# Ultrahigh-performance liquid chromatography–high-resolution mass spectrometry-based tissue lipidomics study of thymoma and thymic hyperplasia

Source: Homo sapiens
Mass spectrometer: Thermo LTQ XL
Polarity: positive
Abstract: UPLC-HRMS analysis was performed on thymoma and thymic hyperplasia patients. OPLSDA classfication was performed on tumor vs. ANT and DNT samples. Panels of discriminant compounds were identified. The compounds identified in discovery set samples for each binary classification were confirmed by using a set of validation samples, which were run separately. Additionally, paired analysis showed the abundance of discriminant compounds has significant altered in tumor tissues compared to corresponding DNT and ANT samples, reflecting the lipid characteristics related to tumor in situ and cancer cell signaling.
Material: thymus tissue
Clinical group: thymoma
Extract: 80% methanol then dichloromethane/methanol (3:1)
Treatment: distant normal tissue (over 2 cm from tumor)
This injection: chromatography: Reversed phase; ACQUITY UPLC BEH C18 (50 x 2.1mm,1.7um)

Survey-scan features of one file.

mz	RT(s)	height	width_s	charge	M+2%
466.497	586	1.2e4	11	1	-
259.966	586	5.4e3	25	-	-
178.037	586	3.1e3	67	-	-
111.091	587	2.4e4	45	-	-
157.134	587	4.2e3	26	-	-
131.118	587	3.7e3	70	-	-
429.434	587	3.4e3	26	-	-
182.165	587	3.1e3	79	-	-
198.085	588	8.8e3	7	-	-
660.555	591	9.3e3	17	1	-
585.527	591	7.9e3	19	-	-
605.453	591	3.2e3	19	-	-
676.550	591	3.1e3	12	-	-
710.524	591	3.0e3	5	-	-
796.619	592	1.4e4	22	1	14
596.596	593	6.5e3	14	-	-
194.118	593	5.6e3	9	-	-
589.479	593	5.2e3	14	-	-
524.539	593	5.0e3	13	-	-
384.370	593	4.1e3	10	-	-
166.087	593	3.3e3	6	-	-
584.524	594	2.4e4	12	-	-
429.417	594	1.2e4	36	-	-
612.555	594	1.1e4	11	1	-
748.611	594	6.2e3	22	-	-
794.615	594	4.6e3	6	1	-
385.359	594	3.6e3	11	-	-
688.586	594	3.5e3	11	-	-
799.855	594	3.3e3	5	-	-
123.091	595	6.4e3	15	-	-
772.634	595	5.2e3	8	-	-
199.968	595	4.4e3	6	-	-
287.074	595	3.0e3	74	-	-
199.965	596	6.7e3	6	-	-
663.453	596	4.3e3	28	-	-
384.376	596	3.6e3	9	-	-
794.567	597	1.1e4	14	1	-
429.422	599	6.8e3	11	-	-
385.339	599	4.1e3	32	-	-
676.527	600	6.6e3	10	-	-
142.026	601	9.8e3	38	-	-
384.336	602	1.5e4	30	-	-
115.086	602	3.6e3	13	-	-
384.338	603	1.2e4	7	-	-
429.373	603	3.8e3	13	-	-
384.321	603	3.5e3	5	-	-
199.962	604	6.5e3	10	-	-
687.208	604	4.9e3	8	-	-
430.420	604	3.4e3	38	-	-
770.569	605	2.5e4	14	1	16
800.615	606	1.1e4	16	1	-
774.539	606	6.1e3	15	1	-
572.441	606	5.9e3	18	1	-
730.597	606	4.4e3	15	1	-
429.531	606	4.1e3	29	-	-
113.071	606	4.1e3	42	-	-
868.526	606	3.2e3	12	-	-
966.448	606	3.2e3	19	-	-
161.107	606	3.0e3	13	-	-
384.325	607	5.6e3	10	-	-
384.376	607	3.7e3	12	-	-
330.264	607	3.2e3	18	-	-
229.200	607	3.0e3	25	-	-
790.670	607	3.0e3	33	-	-
550.555	608	1.0e4	15	1	-
198.090	608	8.4e3	5	-	-
429.434	608	3.8e3	32	-	-
778.574	609	3.1e4	14	1	12
839.634	609	9.6e3	17	-	-
199.964	609	6.0e3	9	-	-
429.396	610	1.6e4	20	-	-
752.589	610	5.7e3	12	1	-
724.525	610	5.6e3	15	-	-
385.362	610	4.0e3	36	-	-
755.567	611	7.5e3	12	-	-
799.859	611	3.2e3	7	-	-
705.552	611	3.2e3	13	-	-
445.399	611	3.1e3	30	-	-
838.630	612	2.0e4	18	-	-
199.967	612	7.5e3	11	-	-
273.494	612	4.4e3	10	-	-
339.330	612	4.0e3	14	-	-
265.144	612	3.9e3	34	-	-
765.642	612	3.2e3	30	-	-
429.418	613	1.1e4	44	-	-
158.118	613	3.9e3	10	-	-
383.399	614	3.7e3	22	-	-
426.321	614	3.0e3	80	-	-
145.017	615	3.2e3	51	-	-
385.341	617	4.0e3	9	-	-
198.083	618	8.0e3	5	-	-
747.617	620	5.1e3	7	-	-
117.138	620	4.7e3	11	-	-
428.391	620	4.1e3	44	-	-
799.860	620	3.9e3	4	-	-
613.548	620	3.8e3	19	-	-
704.558	620	3.6e3	13	-	-
663.451	620	3.3e3	13	-	-
677.464	620	3.0e3	15	-	-
198.086	621	9.7e3	17	-	-
199.968	621	6.2e3	8	-	-
429.385	621	4.7e3	9	-	-
117.102	621	3.8e3	36	-	-
663.475	622	4.6e3	11	1	-
236.113	622	4.0e3	39	-	-
575.500	622	3.6e3	14	-	-
344.228	622	3.0e3	40	-	-
631.469	623	4.9e4	11	1	-
772.621	623	3.4e4	23	1	13
209.154	623	4.3e3	29	-	-
429.548	623	3.9e3	14	-	-
966.472	623	3.3e3	6	-	-
611.560	623	3.1e3	9	-	-
998.834	624	4.9e3	10	-	-
770.580	624	3.9e3	12	-	-
791.573	624	3.9e3	12	-	-
789.674	624	3.5e3	8	-	-
781.608	624	3.4e3	14	1	-
338.318	624	3.4e3	4	-	-
384.383	624	3.3e3	15	-	-
199.963	626	6.3e3	4	-	-
617.501	626	4.3e3	19	-	-
113.071	626	3.3e3	34	-	-
453.387	626	3.1e3	85	-	-
171.992	628	6.4e3	12	-	-
393.290	629	3.6e3	12	-	-
178.159	629	3.5e3	36	-	-
338.334	630	5.9e3	22	-	-
601.514	630	3.7e3	16	-	-
768.565	630	3.1e3	11	-	-
168.123	631	5.9e3	34	-	-
638.584	631	5.5e3	12	-	-
636.575	632	7.0e3	17	1	-
199.964	633	6.9e3	19	-	-
384.373	633	5.0e3	10	-	-
799.852	633	3.7e3	11	-	-
657.485	634	3.3e4	15	1	10
429.391	634	8.7e3	11	1	-
136.061	634	3.1e3	97	-	-
641.511	635	4.5e4	13	1	6
385.341	635	4.8e3	21	-	-
429.555	635	3.5e3	6	-	-
102.126	636	1.0e4	8	-	-
754.574	637	1.7e4	10	1	-
161.107	637	3.9e3	32	-	-
384.377	637	3.4e3	25	-	-
274.018	637	3.3e3	20	-	-
1024.850	637	3.3e3	15	1	-
750.539	638	1.1e4	18	-	-
236.113	638	4.9e3	61	-	-
728.513	638	4.4e3	12	-	-
844.526	638	4.1e3	19	-	-
256.176	638	3.9e3	34	-	-
663.454	638	3.6e3	17	-	-
192.138	638	3.2e3	22	-	-
639.562	638	3.0e3	6	-	-
384.334	639	1.3e4	10	-	-
710.546	639	4.8e3	7	-	-
339.335	639	3.9e3	62	-	-
432.414	639	3.3e3	13	-	-
807.624	639	3.1e3	17	-	-
384.360	640	1.5e4	16	-	-
767.686	640	1.5e4	51	-	-
198.088	640	9.4e3	14	-	-
385.342	640	5.6e3	17	-	-
270.207	640	3.9e3	25	-	-
178.037	640	3.6e3	39	-	-
810.612	640	3.2e3	4	-	-
384.356	641	1.8e4	130	-	-
273.254	641	1.2e4	262	-	-
812.511	641	3.9e3	15	-	-
429.396	642	1.4e4	15	-	-
338.335	642	5.5e3	7	-	-
611.607	642	4.3e3	9	-	-
566.550	643	2.0e4	13	1	-
384.337	643	1.5e4	18	-	-
198.091	643	9.8e3	17	-	-
199.969	643	7.1e3	5	-	-
728.518	643	4.2e3	9	-	-
799.850	643	4.1e3	57	-	-
429.367	643	3.7e3	56	-	-
445.399	643	3.2e3	47	-	-
796.533	643	3.2e3	14	-	-
338.323	644	4.8e3	19	-	-
102.091	645	5.1e4	27	-	-
423.306	645	8.8e3	45	-	-
338.329	645	7.4e3	17	-	-
768.689	645	6.6e3	28	-	-
384.363	646	9.4e3	18	-	-
137.071	646	3.1e3	24	-	-
618.557	646	3.1e3	41	-	-
338.331	647	8.4e3	16	-	-
751.542	647	5.5e3	15	-	-
429.372	647	4.9e3	15	-	-
384.384	647	3.4e3	14	-	-
312.017	647	3.3e3	67	-	-
758.605	647	3.2e3	13	-	-
726.543	647	3.1e3	21	-	-
429.418	648	1.0e4	24	-	-
385.362	648	4.4e3	58	-	-
229.200	648	3.6e3	30	-	-
199.965	649	8.3e3	34	-	-
662.570	649	5.3e3	13	-	-
232.049	649	4.9e3	7	-	-
133.105	649	4.9e3	27	-	-
218.061	649	3.2e3	69	-	-
628.550	650	3.3e3	23	-	-
816.535	650	3.0e3	19	-	-
384.371	651	6.8e3	17	-	-
157.134	651	4.4e3	33	-	-
283.283	651	3.4e3	82	-	-
190.106	651	3.3e3	25	-	-
796.583	652	1.8e4	15	1	-
572.441	652	7.4e3	22	-	-
600.518	652	4.2e3	16	-	-
790.571	654	5.4e3	13	-	-
610.554	654	3.7e3	22	-	-
393.290	654	3.2e3	23	-	-
100.112	655	7.3e3	9	-	-
789.578	655	4.5e3	9	-	-
729.582	655	4.5e3	8	-	-
429.379	655	4.3e3	85	-	-
904.589	655	3.2e3	22	-	-
788.563	656	4.8e3	19	1	-
413.786	656	3.7e3	17	-	-
592.565	657	1.6e4	15	-	-
810.598	658	9.8e3	25	-	-
789.647	658	6.5e3	20	-	-
232.050	658	3.5e3	16	-	-
720.590	658	3.2e3	16	-	-
384.337	659	1.6e4	16	-	-
770.616	659	4.1e3	8	-	-
627.538	659	3.5e3	24	-	-
655.569	659	3.3e3	19	-	-
197.157	659	3.0e3	21	-	-
198.088	660	9.6e3	8	-	-
593.569	660	5.7e3	14	-	-
788.677	660	4.5e3	20	1	81
488.393	660	3.2e3	42	-	-
430.399	660	3.2e3	17	-	-
788.687	661	4.7e3	15	-	-
429.559	661	3.9e3	5	-	-
174.055	661	3.7e3	33	-	-
676.679	661	3.2e3	26	-	-
626.534	662	7.3e3	21	-	-
654.565	662	6.4e3	23	-	-
384.370	663	5.2e3	21	-	-
187.047	663	4.4e3	61	-	-
788.695	663	3.4e3	12	-	-
788.595	665	1.0e4	22	-	-
198.089	665	9.2e3	20	-	-
638.560	665	5.3e3	16	-	-
338.324	665	4.8e3	13	-	-
384.337	666	1.3e4	11	-	-
429.419	666	9.8e3	19	1	-
279.094	666	3.8e3	33	-	-
384.363	667	8.3e3	13	-	-
125.071	667	6.4e3	14	-	-
429.429	667	3.9e3	46	-	-
385.342	668	7.1e3	32	-	-
453.386	668	3.2e3	8	-	-
139.123	669	4.5e3	60	-	-
384.316	669	3.9e3	15	-	-
182.165	669	3.1e3	10	-	-
778.573	671	1.2e4	16	1	-
272.222	671	4.3e3	20	-	-
192.138	671	3.0e3	26	-	-
863.852	672	5.0e3	18	1	-
429.367	672	4.0e3	26	-	-
428.392	672	3.7e3	28	-	-
788.541	672	3.6e3	12	-	-
429.396	674	1.2e4	22	-	-
160.181	674	5.3e3	12	-	-
429.435	675	3.6e3	17	-	-
662.570	675	3.1e3	22	-	-
429.416	676	8.2e3	7	-	-
384.336	677	1.2e4	12	-	-
482.519	677	5.6e3	18	-	-
338.333	678	6.6e3	18	-	-
198.089	680	9.2e3	45	-	-
816.636	680	3.7e3	31	-	-
754.574	681	3.8e4	17	-	-
442.399	681	4.7e3	53	-	-
384.383	681	3.4e3	31	-	-
178.037	681	3.3e3	74	-	-
385.362	684	3.2e3	10	-	-
755.577	686	1.6e4	18	1	-
384.372	687	5.0e3	17	-	-
296.186	687	3.7e3	41	-	-
429.434	688	3.8e3	16	-	-
294.982	688	3.8e3	35	-	-
388.395	688	3.6e3	7	-	-
429.538	688	3.0e3	8	-	-
815.634	689	1.2e4	44	-	-
436.349	690	3.5e3	25	-	-
384.336	691	1.6e4	21	1	-
680.581	691	1.6e4	16	1	12
429.417	691	1.3e4	26	-	-
429.391	691	9.8e3	19	-	-
385.362	691	4.1e3	34	-	-
652.550	692	1.8e4	17	1	-
199.965	692	6.4e3	17	-	-
145.017	692	3.3e3	17	-	-
102.125	693	4.7e3	24	-	-
429.529	693	3.8e3	8	-	-
236.113	694	4.8e3	30	-	-
139.123	694	4.7e3	18	-	-
814.631	695	2.4e4	48	-	-
429.395	695	1.4e4	26	-	-
716.557	695	5.5e3	18	1	-
213.005	695	4.6e3	56	-	-
788.596	695	4.3e3	18	-	-
117.138	695	3.7e3	18	-	-
186.149	695	3.2e3	211	-	-
146.081	695	3.1e3	76	-	-
565.565	695	3.0e3	17	-	-
384.376	696	5.6e3	30	-	-
384.324	696	5.5e3	61	-	-
158.118	697	3.3e3	50	-	-
338.328	700	6.6e3	8	-	-
113.071	700	3.7e3	8	-	-
393.290	701	3.0e3	40	-	-
198.083	702	8.0e3	5	-	-
384.378	702	3.0e3	8	-	-
428.390	702	3.0e3	45	-	-
706.597	704	1.0e4	38	-	-
429.536	704	3.7e3	11	-	-
428.340	705	4.7e3	7	1	-
799.850	705	3.6e3	14	-	-
161.071	707	4.0e3	35	-	-
429.388	708	6.9e3	6	-	-
384.366	708	6.5e3	17	-	-
966.433	708	3.0e3	11	-	-
114.091	709	9.2e3	45	-	-
178.159	709	3.2e3	25	-	-
679.569	710	4.5e3	36	-	-
429.525	710	3.9e3	7	-	-
114.055	711	3.4e3	13	-	-
429.367	711	3.1e3	22	-	-
199.966	712	5.7e3	10	-	-
136.062	712	3.1e3	69	-	-
384.339	714	1.4e4	13	-	-
242.175	715	9.2e3	208	-	-
199.962	715	5.8e3	5	-	-
384.935	716	3.5e3	29	-	-
429.529	716	3.3e3	5	-	-
678.565	717	9.4e3	60	-	-
429.419	718	1.0e4	20	-	-
152.071	718	8.0e3	14	-	-
199.964	718	4.7e3	7	-	-
791.570	718	3.7e3	8	-	-
125.986	719	3.6e4	198	-	-
384.336	719	1.7e4	10	-	-
144.102	719	8.8e3	12	-	-
811.679	719	3.5e3	7	-	-
168.016	719	3.0e3	59	-	-
102.091	720	4.7e4	142	-	-
707.600	720	4.3e3	30	-	-
198.095	721	7.8e3	3	-	-
680.582	724	9.6e3	20	-	-
652.550	726	1.4e4	19	-	-
198.091	726	8.2e3	9	-	-
761.653	726	3.6e3	24	1	-
453.387	726	3.6e3	135	-	-
429.367	726	3.5e3	20	-	-
486.472	726	3.2e3	8	-	-
384.338	727	1.0e4	20	-	-
238.096	727	5.6e3	9	-	-
338.321	729	4.2e3	41	-	-
346.906	730	3.7e3	14	-	-
103.111	732	4.3e4	513	-	-
157.134	732	6.3e3	34	-	-
232.049	732	3.1e3	59	-	-
115.123	733	2.0e4	46	-	-
199.963	734	6.5e3	28	-	-
799.846	734	3.4e3	48	-	-
429.377	736	4.7e3	63	-	-
383.400	736	4.0e3	56	-	-
725.510	736	3.5e3	16	-	-
152.071	737	8.3e3	24	-	-
746.603	737	3.6e3	21	1	-
273.494	737	3.6e3	65	-	-
338.335	737	3.2e3	7	-	-
786.251	738	4.4e3	8	-	-
151.096	738	3.9e3	9	-	-
339.335	738	3.2e3	36	-	-
141.138	738	3.1e3	28	-	-
732.613	739	2.9e4	13	1	12
270.207	739	3.9e3	26	-	-
283.019	739	3.6e3	44	-	-
772.585	739	3.2e3	35	1	-
709.533	739	3.2e3	13	1	-
704.582	740	3.1e4	12	1	-
780.589	740	2.6e4	16	1	13
324.217	740	7.7e3	136	-	-
460.268	740	5.7e3	7	-	-
199.967	740	5.5e3	5	-	-
118.122	740	3.7e3	56	-	-
773.651	742	2.1e4	26	1	-
429.391	742	9.4e3	16	-	-
